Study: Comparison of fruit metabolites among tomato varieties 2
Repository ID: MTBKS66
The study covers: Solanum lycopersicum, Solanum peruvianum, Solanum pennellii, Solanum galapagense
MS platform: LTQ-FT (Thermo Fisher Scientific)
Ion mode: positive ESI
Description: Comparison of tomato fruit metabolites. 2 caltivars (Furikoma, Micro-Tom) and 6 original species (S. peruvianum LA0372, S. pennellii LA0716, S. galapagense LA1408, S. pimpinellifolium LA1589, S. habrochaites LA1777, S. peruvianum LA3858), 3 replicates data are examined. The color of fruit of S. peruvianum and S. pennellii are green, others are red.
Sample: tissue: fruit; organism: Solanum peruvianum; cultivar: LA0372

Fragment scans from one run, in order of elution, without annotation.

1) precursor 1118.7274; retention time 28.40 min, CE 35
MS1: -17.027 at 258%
m/z:
938.502; 956.252; 1075.363; 1099.841
int:
288; 241; 999; 246

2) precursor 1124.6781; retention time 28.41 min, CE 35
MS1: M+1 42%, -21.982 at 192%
m/z:
995.564; 1038.464; 1066.536; 1067.658; 1106.597
int:
54; 54; 999; 34; 233

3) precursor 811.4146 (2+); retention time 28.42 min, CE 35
m/z:
308.298; 666.273; 680.256; 681.049; 722.945; 728.027; 736.766; 737.468; 788.332; 789.025; 793.593; 802.128; 1065.607; 1066.518; 1164.543; 1165.534; 1166.541; 1221.424; 1222.549; 1223.537
int:
47; 146; 545; 179; 150; 77; 999; 368; 178; 100; 84; 69; 69; 67; 86; 196; 63; 36; 90; 41

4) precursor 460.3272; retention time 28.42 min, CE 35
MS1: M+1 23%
m/z:
262.286; 264.270; 280.268; 298.272; 424.350; 441.738; 442.340
int:
533; 54; 468; 105; 46; 81; 999

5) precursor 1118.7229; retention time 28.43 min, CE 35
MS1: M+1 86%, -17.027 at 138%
m/z:
461.307; 607.198; 613.461; 758.255; 795.239; 956.555; 968.427; 1076.102; 1099.664; 1100.583
int:
287; 265; 294; 124; 119; 118; 298; 999; 161; 81

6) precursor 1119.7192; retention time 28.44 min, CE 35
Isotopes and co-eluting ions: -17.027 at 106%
m/z:
395.360; 605.342; 729.281; 796.316; 867.864; 957.483; 1075.663; 1083.737
int:
899; 182; 118; 522; 621; 414; 999; 109

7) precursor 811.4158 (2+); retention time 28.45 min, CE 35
m/z:
665.811; 666.469; 680.251; 680.992; 722.958; 728.140; 736.822; 737.539; 788.482; 793.716; 802.107; 994.426; 1065.463; 1066.487; 1164.455; 1165.461; 1166.436; 1221.511; 1222.514
int:
48; 161; 483; 163; 165; 89; 999; 286; 298; 118; 51; 31; 60; 73; 79; 179; 61; 32; 83

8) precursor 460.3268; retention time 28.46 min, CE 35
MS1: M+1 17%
m/z:
264.157; 298.240; 424.427; 442.245
int:
59; 86; 39; 999

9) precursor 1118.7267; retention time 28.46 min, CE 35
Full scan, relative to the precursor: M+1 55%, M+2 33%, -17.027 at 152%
m/z:
682.214; 706.411; 766.204; 867.398; 921.286; 956.162; 988.393; 1021.048; 1021.663; 1034.461; 1058.109; 1090.952; 1100.384
int:
723; 771; 419; 429; 375; 456; 805; 933; 128; 976; 226; 702; 999

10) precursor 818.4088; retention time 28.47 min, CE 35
m/z:
472.340; 478.101; 571.248; 642.356; 666.060; 679.979; 688.038; 722.502; 727.621; 736.536; 744.191; 744.948; 764.088; 777.788; 778.500; 786.626; 795.759; 801.182; 802.099; 808.288
int:
94; 34; 60; 44; 153; 575; 72; 135; 51; 824; 152; 69; 45; 334; 139; 999; 58; 157; 32; 59

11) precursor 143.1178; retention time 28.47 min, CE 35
m/z:
97.102; 102.097; 107.109; 115.062; 125.105
int:
107; 248; 35; 57; 999

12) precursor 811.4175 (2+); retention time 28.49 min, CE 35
m/z:
666.133; 666.825; 680.270; 680.899; 722.966; 728.015; 736.803; 737.516; 788.478; 793.668; 995.474; 1065.372; 1066.465; 1164.478; 1165.463; 1166.505; 1222.578
int:
100; 41; 483; 130; 165; 52; 999; 234; 254; 145; 36; 51; 57; 99; 173; 64; 90

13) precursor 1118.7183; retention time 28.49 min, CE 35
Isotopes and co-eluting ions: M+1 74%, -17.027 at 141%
m/z:
401.316; 485.216; 777.910; 794.142; 989.153; 1100.454
int:
886; 658; 389; 298; 226; 999

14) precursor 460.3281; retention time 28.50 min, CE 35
m/z:
264.327; 298.268; 424.288; 442.307
int:
40; 110; 53; 999

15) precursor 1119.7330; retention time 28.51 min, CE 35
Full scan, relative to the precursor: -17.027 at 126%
m/z:
486.308; 939.314; 957.468; 980.556; 987.998; 1015.170; 1101.585
int:
376; 490; 328; 462; 288; 999; 118

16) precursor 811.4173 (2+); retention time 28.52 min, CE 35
m/z:
666.262; 666.943; 680.399; 722.844; 723.661; 727.980; 736.930; 737.923; 788.354; 789.110; 793.624; 801.999; 995.482; 1065.388; 1066.468; 1164.495; 1165.528; 1166.515; 1222.476
int:
98; 30; 467; 88; 35; 42; 999; 50; 130; 44; 56; 46; 32; 47; 59; 67; 132; 41; 44

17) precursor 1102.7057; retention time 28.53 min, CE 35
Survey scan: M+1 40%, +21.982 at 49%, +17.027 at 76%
m/z:
339.175; 391.287; 392.255; 485.138; 486.235; 487.322; 504.095; 505.265; 514.195; 535.959; 607.513; 608.415; 633.298; 647.301; 648.292; 665.212; 666.321; 745.736; 874.610; 892.253; 893.309; 971.591; 989.484; 1043.435; 1044.170; 1044.770; 1074.629; 1084.501
int:
74; 44; 43; 146; 213; 105; 65; 38; 36; 41; 60; 63; 55; 154; 292; 680; 999; 70; 52; 105; 102; 114; 117; 71; 149; 64; 42; 559

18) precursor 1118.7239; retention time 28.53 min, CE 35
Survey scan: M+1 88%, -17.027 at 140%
m/z:
662.232; 681.406; 758.502; 928.445; 1042.979; 1102.584
int:
940; 244; 295; 999; 339; 779

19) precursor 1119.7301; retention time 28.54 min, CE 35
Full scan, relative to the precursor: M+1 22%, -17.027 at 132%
m/z:
523.322; 777.211; 787.138; 818.953; 828.378; 918.496; 957.514; 1042.004; 1101.235
int:
291; 169; 432; 944; 276; 357; 145; 582; 999

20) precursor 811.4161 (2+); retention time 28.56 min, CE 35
m/z:
666.157; 666.954; 680.247; 681.009; 722.938; 728.024; 736.936; 738.016; 788.504; 793.710; 802.032; 1065.495; 1066.475; 1164.506; 1165.483; 1166.567; 1222.581
int:
79; 35; 405; 128; 98; 58; 999; 39; 160; 86; 32; 36; 55; 65; 167; 40; 77

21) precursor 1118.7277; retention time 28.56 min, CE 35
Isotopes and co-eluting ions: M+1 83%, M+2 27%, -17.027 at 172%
m/z:
423.347; 503.376; 504.426; 511.708; 559.051; 957.088; 1087.075; 1099.567; 1101.206
int:
186; 186; 270; 196; 341; 252; 570; 999; 336

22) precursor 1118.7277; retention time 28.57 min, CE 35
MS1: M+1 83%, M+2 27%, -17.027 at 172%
m/z:
354.222; 672.251; 682.599; 733.217; 791.046; 795.224; 835.136; 839.466; 909.520; 956.543; 986.383; 1015.223; 1058.688
int:
217; 312; 477; 279; 67; 335; 442; 737; 343; 999; 149; 896; 632

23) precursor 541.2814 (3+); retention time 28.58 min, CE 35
m/z:
491.328; 497.833; 509.711; 525.742; 736.536
int:
147; 49; 118; 47; 999

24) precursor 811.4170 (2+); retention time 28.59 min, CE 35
m/z:
666.269; 680.227; 680.903; 722.940; 728.084; 736.317; 737.001; 737.893; 788.507; 793.603; 1065.520; 1066.462; 1164.474; 1165.500; 1166.497; 1221.553; 1222.580; 1223.620
int:
70; 411; 159; 144; 67; 118; 999; 58; 193; 115; 42; 57; 83; 175; 62; 33; 71; 31

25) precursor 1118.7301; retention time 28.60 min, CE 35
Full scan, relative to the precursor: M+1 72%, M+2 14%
m/z:
501.430; 561.123; 618.561; 682.635; 731.177; 742.136; 822.099; 965.204; 970.951; 1060.604; 1065.138; 1081.906; 1100.172
int:
408; 384; 463; 614; 438; 159; 188; 374; 168; 620; 999; 854; 308

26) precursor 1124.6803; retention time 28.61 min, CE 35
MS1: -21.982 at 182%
m/z:
995.568; 1038.677; 1065.745; 1066.631; 1067.605; 1096.670; 1105.833; 1106.643
int:
65; 43; 422; 999; 43; 41; 85; 275

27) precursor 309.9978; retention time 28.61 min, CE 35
m/z:
175.070; 177.107; 202.074; 204.049; 208.075; 209.088; 211.154; 239.949; 244.058; 245.239; 246.041; 247.108; 267.968; 281.993
int:
40; 54; 61; 188; 54; 65; 41; 33; 300; 61; 546; 87; 460; 999

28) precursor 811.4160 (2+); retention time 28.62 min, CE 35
m/z:
666.185; 679.859; 680.502; 723.005; 728.211; 736.902; 737.921; 788.301; 788.969; 793.623; 1066.486; 1164.661; 1165.548; 1166.592; 1221.555; 1222.540
int:
77; 80; 424; 146; 48; 999; 38; 127; 50; 67; 63; 69; 133; 42; 31; 49

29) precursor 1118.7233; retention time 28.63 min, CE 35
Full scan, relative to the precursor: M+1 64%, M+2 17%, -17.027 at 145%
m/z:
546.435; 762.404; 867.312; 986.547; 1077.649; 1089.472; 1099.796
int:
728; 700; 359; 874; 871; 999; 749

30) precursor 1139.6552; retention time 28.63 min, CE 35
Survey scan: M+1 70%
m/z:
1010.507; 1081.556; 1082.496; 1121.537
int:
50; 999; 33; 421

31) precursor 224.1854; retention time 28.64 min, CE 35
m/z:
120.040; 153.058; 159.038; 159.996; 167.927; 183.022; 187.018; 188.174; 189.127; 196.191; 197.000; 204.175; 207.061; 208.142; 210.097; 212.042
int:
63; 61; 61; 48; 106; 456; 62; 60; 89; 98; 191; 36; 816; 999; 50; 31

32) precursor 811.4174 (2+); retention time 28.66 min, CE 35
m/z:
666.154; 666.931; 680.251; 680.935; 722.901; 736.813; 737.547; 788.522; 793.627; 995.465; 1065.386; 1066.414; 1164.552; 1165.535; 1166.651; 1222.515
int:
112; 41; 425; 127; 167; 999; 245; 168; 92; 44; 30; 72; 81; 151; 70; 67

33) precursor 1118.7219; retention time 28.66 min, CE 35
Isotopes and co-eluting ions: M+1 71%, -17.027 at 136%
m/z:
666.440; 682.660; 798.042; 936.334; 1100.352
int:
169; 282; 409; 999; 805

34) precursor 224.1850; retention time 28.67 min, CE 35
m/z:
153.171; 154.117; 158.972; 164.116; 183.013; 187.957; 192.929; 195.996; 197.107; 199.066; 206.063; 207.120; 208.036; 210.130; 215.252
int:
82; 148; 32; 31; 175; 85; 109; 59; 98; 52; 131; 999; 809; 79; 33

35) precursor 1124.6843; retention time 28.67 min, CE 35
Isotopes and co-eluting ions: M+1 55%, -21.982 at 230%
m/z:
995.637; 1038.631; 1065.750; 1066.635; 1067.618; 1096.639; 1105.760; 1106.672
int:
70; 42; 403; 999; 42; 34; 76; 276

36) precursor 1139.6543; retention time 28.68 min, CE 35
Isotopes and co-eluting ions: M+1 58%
m/z:
1010.521; 1081.565; 1082.674; 1121.529
int:
46; 999; 34; 394

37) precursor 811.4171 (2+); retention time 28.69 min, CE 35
m/z:
666.230; 666.940; 680.250; 680.947; 722.751; 723.423; 728.102; 736.785; 737.441; 788.497; 793.314; 793.955; 802.117; 994.432; 995.487; 1065.572; 1066.562; 1164.523; 1165.579; 1166.623; 1221.545; 1222.536
int:
139; 37; 477; 126; 130; 55; 93; 999; 289; 216; 41; 57; 33; 32; 48; 36; 64; 80; 195; 56; 37; 61

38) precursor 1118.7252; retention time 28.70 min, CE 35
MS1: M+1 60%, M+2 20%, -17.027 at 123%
m/z:
435.205; 607.905; 609.016; 894.304; 938.386; 964.639; 1058.760; 1082.265; 1099.214; 1101.335
int:
135; 999; 247; 711; 264; 646; 117; 256; 108; 100

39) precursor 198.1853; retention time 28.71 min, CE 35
m/z:
67.084; 79.100; 82.105; 84.105; 85.092; 88.123; 91.114; 93.073; 100.074; 105.022; 114.115; 116.103; 119.148; 123.143; 125.096; 128.167; 138.130; 139.151; 142.136; 148.128; 155.190; 156.192; 156.952; 163.211; 168.066; 180.159
int:
554; 485; 145; 42; 276; 51; 86; 999; 898; 81; 769; 47; 116; 110; 571; 751; 178; 167; 220; 32; 33; 411; 53; 224; 48; 460

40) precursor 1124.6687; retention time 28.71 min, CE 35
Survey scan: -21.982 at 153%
m/z:
995.691; 1065.767; 1066.600; 1067.749; 1105.948; 1106.640
int:
51; 184; 999; 33; 42; 256

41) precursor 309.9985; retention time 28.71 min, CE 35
m/z:
177.126; 202.061; 204.044; 208.017; 209.095; 211.123; 244.015; 245.276; 246.061; 247.122; 267.944; 282.010
int:
49; 89; 194; 50; 62; 33; 277; 61; 585; 65; 404; 999

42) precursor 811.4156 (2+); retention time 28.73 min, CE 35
m/z:
666.368; 680.241; 681.027; 722.793; 723.480; 727.696; 728.426; 736.783; 737.493; 788.495; 793.309; 794.074; 802.116; 995.365; 1065.361; 1066.469; 1164.506; 1165.483; 1166.484; 1221.431; 1222.498; 1223.516
int:
182; 525; 212; 147; 57; 35; 33; 999; 382; 249; 48; 64; 73; 43; 44; 61; 81; 209; 52; 33; 67; 31

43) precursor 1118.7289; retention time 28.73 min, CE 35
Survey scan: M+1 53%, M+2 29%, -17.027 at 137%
m/z:
663.353; 751.383; 895.580; 922.913; 956.512; 1074.238
int:
415; 286; 626; 436; 999; 414

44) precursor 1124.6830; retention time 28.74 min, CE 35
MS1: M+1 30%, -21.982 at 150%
m/z:
995.551; 1038.727; 1065.739; 1066.646; 1067.653; 1096.677; 1106.532
int:
62; 35; 111; 999; 32; 41; 274

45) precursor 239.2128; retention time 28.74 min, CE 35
m/z:
79.060; 86.991; 104.996; 107.127; 117.103; 123.154; 131.139; 136.966; 141.079; 157.180; 161.188; 164.846; 166.896; 169.184; 171.156; 175.152; 182.166; 185.144; 202.898; 204.137; 205.201; 207.858; 212.236; 221.121; 222.188
int:
163; 39; 49; 32; 200; 101; 310; 57; 39; 96; 103; 110; 305; 80; 30; 311; 337; 39; 169; 72; 143; 62; 106; 999; 402

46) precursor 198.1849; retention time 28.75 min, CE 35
m/z:
67.081; 71.082; 79.104; 82.109; 83.101; 85.039; 93.132; 97.062; 107.117; 109.136; 110.079; 111.105; 114.062; 121.160; 123.022; 124.098; 125.078; 135.112; 142.081; 156.124; 163.203; 180.152; 181.210
int:
164; 141; 144; 36; 942; 71; 432; 999; 566; 92; 73; 377; 295; 364; 32; 65; 215; 122; 44; 135; 106; 238; 51

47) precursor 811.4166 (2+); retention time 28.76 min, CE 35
m/z:
666.181; 666.861; 680.397; 681.475; 722.732; 723.664; 727.932; 736.940; 738.098; 788.392; 789.169; 793.715; 794.534; 802.160; 995.477; 1066.534; 1164.600; 1165.531; 1166.540; 1222.555
int:
94; 33; 504; 53; 111; 47; 42; 999; 35; 148; 46; 71; 34; 59; 31; 55; 75; 172; 74; 87

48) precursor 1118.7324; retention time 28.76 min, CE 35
m/z:
372.437; 665.840; 713.214; 810.154; 876.303; 982.541; 1028.248; 1060.412; 1074.415; 1100.341; 1100.979; 1102.134
int:
263; 481; 164; 163; 328; 240; 827; 999; 192; 347; 71; 300

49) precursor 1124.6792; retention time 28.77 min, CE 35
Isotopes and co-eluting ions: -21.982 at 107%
m/z:
995.697; 1038.706; 1065.758; 1066.609; 1067.518; 1096.656; 1106.507
int:
70; 32; 142; 999; 39; 35; 275

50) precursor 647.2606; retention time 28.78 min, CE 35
m/z:
303.150; 382.182; 431.490; 435.307; 449.246; 449.933; 461.175; 476.712; 482.326; 490.305; 492.310; 512.171; 553.693; 575.131; 583.496; 587.606; 596.910; 602.264; 611.098; 614.412; 615.298; 629.081; 629.716; 636.791; 637.987
int:
55; 48; 44; 92; 45; 47; 41; 36; 45; 40; 143; 115; 132; 39; 69; 141; 121; 31; 98; 81; 999; 147; 34; 58; 52

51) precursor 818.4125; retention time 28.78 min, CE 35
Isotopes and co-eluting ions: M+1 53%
m/z:
308.279; 455.211; 472.237; 571.228; 642.231; 666.096; 680.013; 687.728; 722.389; 728.023; 736.291; 736.938; 744.302; 744.984; 756.224; 777.790; 778.423; 786.616; 796.443; 800.906; 801.508; 808.229
int:
38; 36; 72; 45; 47; 78; 477; 54; 96; 36; 401; 295; 181; 54; 37; 408; 165; 999; 32; 80; 111; 66
